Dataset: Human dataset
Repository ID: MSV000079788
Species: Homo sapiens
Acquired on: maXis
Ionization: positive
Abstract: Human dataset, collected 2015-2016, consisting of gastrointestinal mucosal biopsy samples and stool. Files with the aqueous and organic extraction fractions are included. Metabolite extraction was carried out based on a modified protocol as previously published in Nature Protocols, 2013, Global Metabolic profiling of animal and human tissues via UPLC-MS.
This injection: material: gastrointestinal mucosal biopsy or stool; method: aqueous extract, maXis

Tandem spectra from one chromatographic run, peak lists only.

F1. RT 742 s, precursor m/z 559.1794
<mz_array>286.0322 357.1039 557.4878 559.1791</mz_array>
<intensity_array>5 5 100 29</intensity_array>

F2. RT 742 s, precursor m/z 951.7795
<mz_array>130.0798 204.1110 207.1863 222.1099 301.2992 358.7859 360.3502 426.2334 439.4131 450.3520 474.3070 565.5096 633.6463 679.6057 720.7235 890.4604 949.6148 951.7795</mz_array>
<intensity_array>4 3 3 3 3 3 3 3 3 3 3 3 3 3 3 4 3 100</intensity_array>

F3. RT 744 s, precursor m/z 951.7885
<mz_array>139.0735 176.1536 184.0874 214.2477 221.1559 322.1985 350.0768 363.2155 420.7351 428.1929 460.2003 493.3348 506.8036 532.2199 551.0437 940.8102 947.8229 951.7874</mz_array>
<intensity_array>2 3 4 2 2 2 2 3 2 3 2 2 3 2 2 3 2 100</intensity_array>

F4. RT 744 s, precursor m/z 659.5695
<mz_array>136.0756 139.8480 149.0568 209.1125 213.1301 245.1077 301.1693 321.2815 359.0639 360.3608 378.2762 389.0340 465.7821 476.2179 490.6936 506.6873 656.5126 659.5703</mz_array>
<intensity_array>7 3 4 4 3 3 4 4 3 3 4 3 4 4 4 3 5 100</intensity_array>

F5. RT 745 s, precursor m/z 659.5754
<mz_array>181.1792 259.0677 264.2963 307.2701 309.1336 339.1711 374.2762 377.3127 409.9698 497.3195 520.5744 581.6715 601.1481 617.5405 656.0123 656.4400 656.5062 659.5759</mz_array>
<intensity_array>3 3 3 2 2 3 3 3 3 4 3 3 3 3 2 3 3 100</intensity_array>

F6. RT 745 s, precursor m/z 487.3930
<mz_array>169.1808 175.1116 177.1244 178.1285 188.0338 189.1093 191.9988 193.0663 195.1961 327.9891 333.2626 370.6737 401.1428 402.7569 416.0254 458.3715 485.4795 487.3929</mz_array>
<intensity_array>17 12 12 12 11 15 13 11 13 12 12 15 15 15 11 12 13 100</intensity_array>

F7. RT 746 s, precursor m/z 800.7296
<mz_array>133.0997 169.2115 170.2141 175.1505 184.0908 185.0963 191.1452 204.1107 213.2426 220.1475 241.2746 257.2718 281.2382 286.3068 301.3036 302.3104 359.3553 800.7218</mz_array>
<intensity_array>13 42 11 23 100 15 13 12 45 11 14 25 12 11 54 21 12 24</intensity_array>

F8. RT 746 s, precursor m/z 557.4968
<mz_array>150.0547 183.0651 208.0516 223.0915 225.0947 278.0238 285.0481 295.1577 299.0905 312.9620 334.2334 403.0881 422.2928 427.3488 505.3777 554.4344 555.0537 557.4957</mz_array>
<intensity_array>4 4 4 11 5 4 8 5 7 4 5 4 5 4 5 4 6 100</intensity_array>

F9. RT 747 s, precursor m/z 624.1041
<mz_array>478.0428 540.0658 558.0788 622.0995</mz_array>
<intensity_array>5 13 4 100</intensity_array>

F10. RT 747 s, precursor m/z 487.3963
<mz_array>133.9864 183.0666 195.0922 206.1166 209.1270 210.1776 211.1615 217.0573 243.8741 245.9117 287.0878 309.2165 333.2200 360.2642 361.2635 408.7986 420.7617 487.3981</mz_array>
<intensity_array>10 11 12 12 10 9 10 11 9 10 9 11 12 13 11 10 13 100</intensity_array>

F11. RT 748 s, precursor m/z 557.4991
<mz_array>74.0117 105.0817 131.1210 133.1157 175.1603 203.0573 223.0887 225.0733 333.2234 333.2815 343.0434 356.1183 389.2553 391.9741 407.2607 513.1992 519.6323 557.4993</mz_array>
<intensity_array>7 7 6 7 7 7 10 6 8 7 7 6 6 6 6 6 6 100</intensity_array>

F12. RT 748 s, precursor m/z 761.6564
<mz_array>93.9584 138.0145 139.1565 147.0844 163.0656 166.0786 184.0913 185.0961 225.0652 231.0710 285.8445 360.3639 545.0637 575.6760 649.2643 702.5892 712.8803 761.6558</mz_array>
<intensity_array>2 2 3 2 2 2 38 4 2 2 2 2 2 2 2 2 2 100</intensity_array>

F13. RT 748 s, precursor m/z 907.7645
<mz_array>168.0248 168.0815 178.1394 204.1074 237.1368 257.2712 264.2946 283.0490 377.3443 448.2907 469.8103 500.9535 526.7719 590.2135 606.6692 792.8010 867.2805 907.7651</mz_array>
<intensity_array>2 2 2 3 2 2 3 3 3 3 3 2 3 2 3 3 2 100</intensity_array>

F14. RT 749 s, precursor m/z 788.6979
<mz_array>184.0932 185.0947 603.6034 605.6154 788.6943</mz_array>
<intensity_array>100 10 4 12 7</intensity_array>

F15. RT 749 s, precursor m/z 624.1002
<mz_array>478.0402 540.0636 558.0752 622.0960</mz_array>
<intensity_array>5 13 4 100</intensity_array>

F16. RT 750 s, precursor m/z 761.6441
<mz_array>120.0931 183.9918 184.0892 185.0920 241.2097 259.2734 264.2928 281.0878 284.8363 368.3532 416.3362 469.9800 494.3653 526.6683 577.5663 705.4375 758.6506 761.6425</mz_array>
<intensity_array>2 2 30 2 2 2 2 2 2 2 2 2 2 2 3 2 2 100</intensity_array>

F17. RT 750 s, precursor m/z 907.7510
<mz_array>162.0519 184.0944 257.2704 301.3041 302.9189 306.0034 315.0468 359.1708 435.3773 473.2133 544.3922 578.3414 622.2505 859.4950 860.6651 905.3956 905.8024 907.7501</mz_array>
<intensity_array>2 2 2 2 2 4 2 2 2 2 2 2 2 2 2 2 3 100</intensity_array>

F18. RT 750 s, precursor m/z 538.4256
<mz_array>107.0818 179.1464 181.0484 197.0992 225.0679 257.2151 262.9824 266.9592 289.1888 293.1729 295.2050 320.8598 336.9882 445.7707 497.3228 531.4371 536.5222 538.4271</mz_array>
<intensity_array>8 8 8 8 9 8 8 8 8 8 9 8 8 8 18 9 14 100</intensity_array>

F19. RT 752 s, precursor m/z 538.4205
<mz_array>133.0936 155.0799 155.1171 158.9832 169.0326 181.1728 184.0875 223.0963 228.1993 261.1558 302.1836 311.1577 329.0055 346.2183 497.3166 505.3811 536.3707 538.4217</mz_array>
<intensity_array>11 7 8 8 8 8 13 13 9 8 8 7 8 8 9 11 9 100</intensity_array>

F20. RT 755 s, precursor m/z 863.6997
<mz_array>264.2855 325.2467 369.2569 398.2111 439.1121 465.2234 494.3712 521.7178 524.3273 542.5326 557.3773 603.5678 666.5168 667.5448 725.5975 726.6062 783.4567 863.6991</mz_array>
<intensity_array>2 3 3 2 3 3 3 3 2 4 2 2 3 2 6 4 2 100</intensity_array>

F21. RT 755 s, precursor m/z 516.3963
<mz_array>143.9806 146.0477 166.1016 169.0428 184.9092 231.2325 235.1910 245.1563 281.1724 333.2158 383.1712 432.2411 473.3319 488.4313 505.3640 513.4510 514.4535 516.3970</mz_array>
<intensity_array>11 12 11 14 11 12 11 13 14 14 13 11 12 12 24 23 18 100</intensity_array>

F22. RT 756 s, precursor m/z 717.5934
<mz_array>86.0605 125.0048 169.2160 184.0860 221.1078 252.2858 253.2932 263.9635 264.2823 300.3066 321.9320 369.3676 451.3426 474.4094 520.5367 538.5530 556.5734 717.5950</mz_array>
<intensity_array>5 5 6 24 6 16 5 5 14 9 5 5 6 5 8 14 5 100</intensity_array>

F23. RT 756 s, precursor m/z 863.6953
<mz_array>155.1458 156.1899 165.1720 185.1019 202.1302 282.2950 299.0750 301.2908 499.3599 542.5255 550.3241 563.1141 686.8768 725.5963 726.6138 851.7404 859.7651 863.6963</mz_array>
<intensity_array>2 2 2 2 2 2 2 3 2 2 2 2 2 3 2 2 2 100</intensity_array>

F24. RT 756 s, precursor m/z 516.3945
<mz_array>109.1081 121.0696 133.0929 169.2033 184.0826 239.0617 277.2368 289.2565 299.9523 301.1171 333.2127 341.0335 343.1254 363.1877 369.7667 411.3299 506.1814 516.3941</mz_array>
<intensity_array>11 11 10 10 14 10 10 10 10 12 13 12 11 12 11 10 12 100</intensity_array>

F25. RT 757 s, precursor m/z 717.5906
<mz_array>125.1342 184.0849 184.1185 219.2247 256.2728 264.2847 265.2864 282.2903 300.3063 318.3167 392.0801 479.8819 519.2811 520.5439 536.5385 538.5425 555.8826 717.5911</mz_array>
<intensity_array>4 17 5 5 6 10 11 4 13 7 4 4 4 4 5 6 4 100</intensity_array>

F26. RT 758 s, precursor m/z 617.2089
<mz_array>223.0780 224.0826 225.0545 226.0739 281.0706 283.0669 289.9627 299.0844 300.0811 301.0774 357.0840 456.0103 478.0109 485.1259 540.0407 615.5168 615.6039 617.2092</mz_array>
<intensity_array>3 3 3 3 3 3 4 7 4 8 4 7 5 4 8 62 3 100</intensity_array>

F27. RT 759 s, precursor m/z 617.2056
<mz_array>133.1033 158.9708 223.0776 224.0752 281.0648 282.0674 283.0609 298.1116 299.0760 300.0847 301.0738 302.0742 357.0883 485.1369 540.0378 558.0389 615.5129 617.2056</mz_array>
<intensity_array>2 2 2 2 2 2 5 2 5 3 4 4 2 2 2 2 25 100</intensity_array>

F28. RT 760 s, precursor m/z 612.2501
<mz_array>147.0750 149.0540 207.0434 221.0966 223.0749 224.0742 225.0547 281.0669 282.0684 283.0604 285.0254 297.0992 299.0778 300.0775 301.0772 355.0880 359.0456 415.0601</mz_array>
<intensity_array>12 15 14 11 37 10 18 49 21 10 15 25 100 23 22 27 19 19</intensity_array>

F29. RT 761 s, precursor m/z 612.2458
<mz_array>147.0716 149.0542 223.0739 224.0769 225.0534 281.0640 282.0614 285.0253 297.0958 298.1016 299.0752 300.0753 301.0717 355.0871 356.0870 359.0429 373.0903 415.0529</mz_array>
<intensity_array>13 12 41 9 14 34 7 8 23 8 100 27 20 16 7 14 7 9</intensity_array>

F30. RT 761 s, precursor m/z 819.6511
<mz_array>146.9865 184.0817 185.0811 302.8466 350.1557 361.2864 402.9850 414.7859 537.3550 554.4271 594.4841 633.6058 634.6151 760.1093 806.9037 814.9020 817.5598 819.6542</mz_array>
<intensity_array>4 31 4 3 3 4 3 4 4 4 3 7 11 3 4 3 4 100</intensity_array>

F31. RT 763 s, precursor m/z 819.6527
<mz_array>70.0776 102.0545 106.1164 158.9696 170.2092 184.0812 185.0840 190.0286 284.0203 287.2100 476.8350 538.3406 543.5279 561.8838 604.4946 633.6072 815.6498 819.6535</mz_array>
<intensity_array>3 3 3 6 3 30 10 3 4 4 4 3 3 4 3 9 5 100</intensity_array>

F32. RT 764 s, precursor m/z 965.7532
<mz_array>101.0769 137.1830 178.1232 233.1841 289.9959 317.2093 375.2083 413.1433 526.9816 536.0969 572.9922 600.6349 792.7022 826.5209 829.1944 835.8073 945.7912 965.7559</mz_array>
<intensity_array>4 3 4 4 4 4 3 4 4 4 3 3 4 5 3 3 4 100</intensity_array>

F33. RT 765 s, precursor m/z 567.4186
<mz_array>133.1107 154.8405 179.0441 182.9323 257.2051 257.2585 264.2728 272.9712 293.2123 297.9936 316.1394 340.0320 369.0748 406.1272 421.1431 448.2989 565.1746 567.4216</mz_array>
<intensity_array>14 14 13 14 15 13 13 14 15 15 13 13 16 13 15 13 17 100</intensity_array>

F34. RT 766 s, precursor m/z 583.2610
<mz_array>149.0527 161.9848 171.0725 182.9021 207.1353 266.2207 301.1477 329.2615 369.2109 388.7905 389.2257 399.7471 454.8742 482.3462 535.4203 540.7461 558.0389 583.2627</mz_array>
<intensity_array>4 4 4 4 4 4 4 4 4 4 4 4 4 4 4 4 5 100</intensity_array>

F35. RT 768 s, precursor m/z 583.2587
<mz_array>157.0936 245.0919 251.1631 253.0600 274.8350 278.9163 282.8273 311.2718 323.1991 338.7811 377.0351 413.2880 441.7336 477.6589 500.1211 549.1202 558.0504 583.2601</mz_array>
<intensity_array>9 11 9 8 8 10 8 9 9 10 9 8 9 8 9 10 11 100</intensity_array>

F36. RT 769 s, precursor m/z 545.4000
<mz_array>104.1090 111.0795 133.0930 143.0128 156.0232 182.9166 184.0764 199.1585 213.0746 307.1838 325.8147 332.2146 355.9568 368.1009 382.7630 389.2716 494.0236 545.3958</mz_array>
<intensity_array>10 12 9 9 9 10 31 10 9 10 9 9 9 9 11 10 10 100</intensity_array>

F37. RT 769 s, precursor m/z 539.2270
<mz_array>147.0536 150.0651 168.0374 203.0194 230.0791 237.1488 264.3083 270.9453 313.0189 328.9185 331.2136 387.6944 389.2713 395.0836 410.1597 431.0923 537.3251 539.2283</mz_array>
<intensity_array>10 6 6 7 6 6 6 6 6 6 6 6 7 6 6 6 10 100</intensity_array>

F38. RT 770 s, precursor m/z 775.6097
<mz_array>106.9372 152.0636 169.1627 184.0790 185.0791 264.8968 292.2259 369.3567 391.2328 392.4093 449.7635 481.8314 528.9089 563.5951 571.5034 664.9117 771.7133 775.6078</mz_array>
<intensity_array>12 9 10 42 16 10 9 9 9 9 9 10 10 10 12 9 13 100</intensity_array>

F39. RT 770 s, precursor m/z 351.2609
<mz_array>87.1039 125.0030 156.0158 166.0310 166.1027 174.9956 182.9785 184.0793 184.1502 210.1252 230.1545 231.1417 237.9086 264.2764 307.3441 308.3206 324.9757 349.1858</mz_array>
<intensity_array>8 38 9 12 8 9 8 100 8 8 11 9 10 44 8 7 9 9</intensity_array>

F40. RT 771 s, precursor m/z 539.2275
<mz_array>135.9887 184.0769 184.0958 189.1000 223.0716 227.0980 282.9790 305.1695 306.9953 319.0328 358.7220 368.6880 386.6965 398.0753 415.1014 418.8317 497.2819 539.2261</mz_array>
<intensity_array>7 7 7 9 8 6 7 7 10 7 7 6 8 6 7 8 12 100</intensity_array>

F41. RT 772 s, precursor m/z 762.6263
<mz_array>66.0442 98.9856 109.1063 125.0046 184.0784 191.1584 239.2408 264.2757 282.2847 300.3023 521.5011 564.5404 582.5617 583.5632 600.5644 601.5893 759.6042 760.7297</mz_array>
<intensity_array>7 8 8 8 100 9 8 7 31 10 7 8 25 12 7 8 10 7</intensity_array>

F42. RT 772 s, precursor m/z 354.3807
<mz_array>115.9663 125.0040 146.1097 148.1006 172.1225 184.0759 185.0820 186.1889 217.8883 221.2254 254.1530 256.2742 264.2727 284.3010 285.3052 285.3509 302.8157 354.3811</mz_array>
<intensity_array>12 17 7 8 8 100 13 8 9 8 9 9 16 28 20 8 7 89</intensity_array>

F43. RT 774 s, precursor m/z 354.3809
<mz_array>115.9754 122.9751 125.0008 147.9775 158.1550 165.0021 184.0782 184.9862 190.1422 230.1449 249.8893 264.2724 265.2763 266.2780 270.1265 284.3004 337.2023 354.3786</mz_array>
<intensity_array>9 9 19 9 10 10 77 8 9 16 10 34 15 9 9 31 9 100</intensity_array>

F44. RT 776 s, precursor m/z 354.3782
<mz_array>98.9909 125.0030 126.0066 128.9917 137.0957 149.0911 153.0910 157.0217 173.1035 174.9968 184.0754 185.0819 230.1436 264.2735 266.2688 284.2985 285.2992 354.3800</mz_array>
<intensity_array>12 28 10 11 10 10 10 13 11 10 90 11 10 25 10 47 14 100</intensity_array>

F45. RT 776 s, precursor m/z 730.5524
<mz_array>87.9009 101.9135 107.0886 125.0032 146.9808 180.0927 184.0771 185.0784 232.0172 282.8802 295.1942 313.2768 445.3361 544.5078 545.5153 668.4972 715.6398 728.5983</mz_array>
<intensity_array>4 5 5 4 7 5 100 11 4 5 6 7 5 7 9 6 5 5</intensity_array>

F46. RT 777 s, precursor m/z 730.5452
<mz_array>132.9902 184.0761 184.8926 185.0781 215.1744 228.9044 257.2460 264.2762 265.2684 273.2431 339.2938 390.3627 448.9395 544.5049 633.1430 647.9991 668.5054 730.5355</mz_array>
<intensity_array>5 100 6 11 5 5 6 7 5 5 10 5 5 6 5 6 5 7</intensity_array>

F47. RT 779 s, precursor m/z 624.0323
<mz_array>475.9917 477.9890 540.0062 558.0151 622.0301</mz_array>
<intensity_array>4 7 13 6 100</intensity_array>

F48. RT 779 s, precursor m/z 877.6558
<mz_array>115.0754 115.9042 146.9073 184.0711 194.0139 259.0950 261.2720 264.2654 305.9801 373.2302 416.8945 423.3236 447.2588 524.0778 543.3040 560.6951 688.6483 877.6591</mz_array>
<intensity_array>12 13 14 22 13 12 10 11 16 12 11 11 11 11 12 11 11 100</intensity_array>

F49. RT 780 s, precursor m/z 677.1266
<mz_array>142.9396 162.0416 180.1042 184.0724 227.0333 337.0645 341.0205 345.2401 347.9675 365.2556 415.0360 417.0206 477.9969 563.0685 570.3910 674.5067 675.1973 677.1274</mz_array>
<intensity_array>3 2 2 3 2 5 3 2 3 2 3 3 3 2 2 4 2 100</intensity_array>

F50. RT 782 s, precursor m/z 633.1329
<mz_array>223.0568 224.0592 225.0562 227.0347 285.0023 286.0013 286.9985 299.0547 301.0496 355.0614 356.0607 357.0579 358.0565 359.0177 361.0169 372.0937 373.0899 633.1328</mz_array>
<intensity_array>8 4 6 4 4 4 5 5 6 7 9 20 6 4 3 4 6 100</intensity_array>

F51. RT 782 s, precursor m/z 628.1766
<mz_array>149.0400 207.0261 223.0573 224.0574 225.0375 266.9909 281.0433 285.0013 297.0744 299.0533 300.0536 341.0079 355.0605 356.0610 357.0585 359.0187 371.0899 429.0763</mz_array>
<intensity_array>10 8 47 13 22 20 22 39 8 40 12 16 100 31 17 26 27 10</intensity_array>

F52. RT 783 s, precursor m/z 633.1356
<mz_array>223.0566 224.0595 225.0509 227.0348 268.9922 281.0419 285.0049 286.9998 299.0537 300.0558 301.0523 355.0598 356.0604 357.0600 358.0570 361.0191 373.0883 633.1343</mz_array>
<intensity_array>8 4 4 5 4 4 4 5 6 4 8 7 7 22 8 6 4 100</intensity_array>

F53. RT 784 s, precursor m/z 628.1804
<mz_array>207.0292 223.0574 224.0578 225.0366 266.9940 281.0449 285.0033 287.0006 299.0551 300.0554 341.0091 355.0612 356.0628 357.0594 359.0188 360.0192 371.0919 372.0875</mz_array>
<intensity_array>12 49 14 25 15 27 40 11 38 14 13 100 32 22 24 12 24 10</intensity_array>

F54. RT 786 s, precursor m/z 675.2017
<mz_array>102.9172 110.1044 117.0863 140.0763 142.9491 289.2060 298.0720 311.9606 335.8062 341.0096 342.3028 359.0179 360.0131 417.0283 478.0073 481.2673 673.5046 675.2015</mz_array>
<intensity_array>10 9 10 8 10 9 9 9 9 15 9 11 9 9 9 9 17 100</intensity_array>

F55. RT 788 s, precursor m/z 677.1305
<mz_array>124.0862 142.9372 162.9074 184.0101 185.0956 243.2259 287.8807 323.2979 323.9702 344.9870 399.2897 434.6886 468.1007 584.1121 601.2471 674.5106 675.2073 677.1294</mz_array>
<intensity_array>7 17 6 7 6 7 6 7 7 6 6 7 6 7 6 9 36 100</intensity_array>

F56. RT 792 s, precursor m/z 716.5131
<mz_array>110.1003 123.1209 135.1154 137.1339 184.0707 185.1012 199.1307 221.1815 245.2391 263.2353 266.3112 297.0876 337.0331 371.0883 573.5677 575.4962 576.4950 577.5038</mz_array>
<intensity_array>12 13 16 11 100 11 11 15 11 19 12 17 11 18 11 90 42 20</intensity_array>

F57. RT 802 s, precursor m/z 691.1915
<mz_array>223.0637 225.0639 282.0547 283.0475 286.0093 297.0843 298.0891 299.0612 300.0685 301.0630 355.0707 356.0694 357.0723 373.1000 418.0413 559.1391 675.1551 691.1928</mz_array>
<intensity_array>3 3 2 2 1 3 2 3 4 5 3 2 3 2 2 2 2 100</intensity_array>

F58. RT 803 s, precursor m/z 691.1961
<mz_array>149.0461 223.0644 281.0507 283.0533 286.0071 287.0112 297.0864 299.0642 300.0658 301.0619 302.0674 355.0647 356.0741 357.0678 372.0985 373.0959 559.1280 691.1951</mz_array>
<intensity_array>3 2 2 3 2 2 2 5 4 4 2 2 2 4 2 2 2 100</intensity_array>

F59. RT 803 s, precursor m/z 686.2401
<mz_array>149.0458 221.0850 223.0636 224.0656 225.0442 281.0526 282.0511 285.0084 297.0834 298.0842 299.0633 300.0635 301.0627 355.0710 356.0743 357.0681 359.0319 371.1046</mz_array>
<intensity_array>18 9 44 13 14 50 10 20 33 18 100 27 15 75 19 16 10 15</intensity_array>

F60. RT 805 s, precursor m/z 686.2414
<mz_array>223.0658 224.0635 225.0473 266.9989 281.0537 282.0542 283.0469 285.0106 297.0857 298.0881 299.0634 300.0671 301.0612 355.0735 356.0735 357.0720 360.0334 371.1046</mz_array>
<intensity_array>54 12 15 15 67 14 13 23 29 13 100 18 14 65 25 14 11 28</intensity_array>

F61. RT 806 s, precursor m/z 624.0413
<mz_array>477.9958 540.0121 558.0243 622.0374</mz_array>
<intensity_array>5 15 5 100</intensity_array>

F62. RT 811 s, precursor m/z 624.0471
<mz_array>393.9774 477.9982 540.0167 558.0265 622.0424</mz_array>
<intensity_array>4 5 13 6 100</intensity_array>

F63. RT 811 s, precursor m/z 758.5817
<mz_array>125.0029 184.0771 184.1096 185.0787</mz_array>
<intensity_array>5 100 9 14</intensity_array>

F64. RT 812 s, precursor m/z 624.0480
<mz_array>393.9789 476.0040 478.0001 540.0182 558.0291 622.0433</mz_array>
<intensity_array>4 4 6 15 5 100</intensity_array>

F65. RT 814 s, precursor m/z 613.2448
<mz_array>102.0722 107.9668 146.9177 148.0571 158.9667 162.0533 163.9872 179.9702 189.0991 191.0915 213.1835 282.0755 313.1928 345.2468 385.8663 402.4721 546.5128 613.2462</mz_array>
<intensity_array>8 6 6 6 6 8 7 6 8 6 6 6 7 6 6 6 6 100</intensity_array>

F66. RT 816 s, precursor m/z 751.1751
<mz_array>95.0906 146.9828 180.1116 364.2704 387.2925 402.9947 415.0446 417.0493 422.0168 463.9679 491.0807 548.6555 607.9501 705.4904 744.2098 748.8698 749.2538 751.1746</mz_array>
<intensity_array>4 6 3 4 4 4 4 3 4 3 4 4 3 3 3 3 7 100</intensity_array>

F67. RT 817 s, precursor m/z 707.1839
<mz_array>184.0775 223.0665 225.0671 282.0558 299.0674 300.0649 301.0659 341.0226 355.0787 356.0797 357.0758 358.0785 359.0348 360.0363 361.0337 373.1051 430.0997 707.1827</mz_array>
<intensity_array>9 14 6 5 8 5 10 5 13 14 19 10 10 7 7 5 7 100</intensity_array>

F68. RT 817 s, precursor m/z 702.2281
<mz_array>149.0471 223.0675 224.0686 225.0480 267.0030 281.0561 285.0167 299.0689 300.0672 341.0254 355.0766 356.0764 357.0760 359.0368 360.0361 371.1100 372.1118 429.0978</mz_array>
<intensity_array>11 48 12 23 13 21 17 38 12 24 100 34 25 43 14 28 11 21</intensity_array>

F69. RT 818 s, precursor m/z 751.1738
<mz_array>120.9640 147.0718 149.0549 159.1211 202.1445 244.0628 288.0119 337.1578 361.2791 372.1289 387.2925 400.9618 491.0667 492.0720 569.3866 613.5350 749.5764 751.1733</mz_array>
<intensity_array>8 6 7 5 5 5 5 5 6 6 5 5 8 5 5 6 5 100</intensity_array>

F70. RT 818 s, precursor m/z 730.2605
<mz_array>135.1246 146.9802 166.0682 184.0768 299.0742 355.0730 363.2922 371.1063 415.2286 421.0018 446.1350 585.5430 586.5368 590.5327 726.8398 727.5345 728.0052 728.5211</mz_array>
<intensity_array>10 11 10 100 28 22 22 16 10 10 10 10 13 14 11 15 27 18</intensity_array>

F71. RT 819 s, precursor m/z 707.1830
<mz_array>184.0780 223.0681 225.0642 285.0143 286.0106 287.0146 299.0686 301.0655 341.0235 355.0763 356.0775 357.0750 359.0346 361.0339 371.1075 373.1010 431.0953 707.1825</mz_array>
<intensity_array>10 11 10 7 6 5 5 13 6 11 9 15 7 6 5 5 7 100</intensity_array>

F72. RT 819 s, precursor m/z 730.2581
<mz_array>113.0799 158.9656 184.0772 223.0624 267.0051 280.2852 285.0374 337.2910 359.1452 363.2928 364.2913 431.0890 519.2693 560.4994 669.4711 727.4680 727.5448 728.5339</mz_array>
<intensity_array>11 12 100 13 11 13 14 13 12 14 11 11 10 11 10 11 14 10</intensity_array>

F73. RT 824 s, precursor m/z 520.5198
<mz_array>121.1019 149.0504 151.0177 158.9683 190.9078 233.0784 252.2657 264.2725 264.3062 265.2761 282.0545 282.2853 285.0277 299.0711 300.0676 324.2358 354.9914 383.3052</mz_array>
<intensity_array>8 15 8 8 15 10 11 100 9 21 13 10 9 12 9 8 9 8</intensity_array>

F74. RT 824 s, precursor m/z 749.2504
<mz_array>146.1069 175.1575 201.1201 205.9609 226.0611 284.8163 326.1859 344.7779 355.0026 356.0896 417.0374 485.1195 493.0587 617.1917 620.2499 709.3903 745.8375 749.2513</mz_array>
<intensity_array>5 4 5 5 4 5 4 5 5 5 5 5 5 7 4 5 5 100</intensity_array>
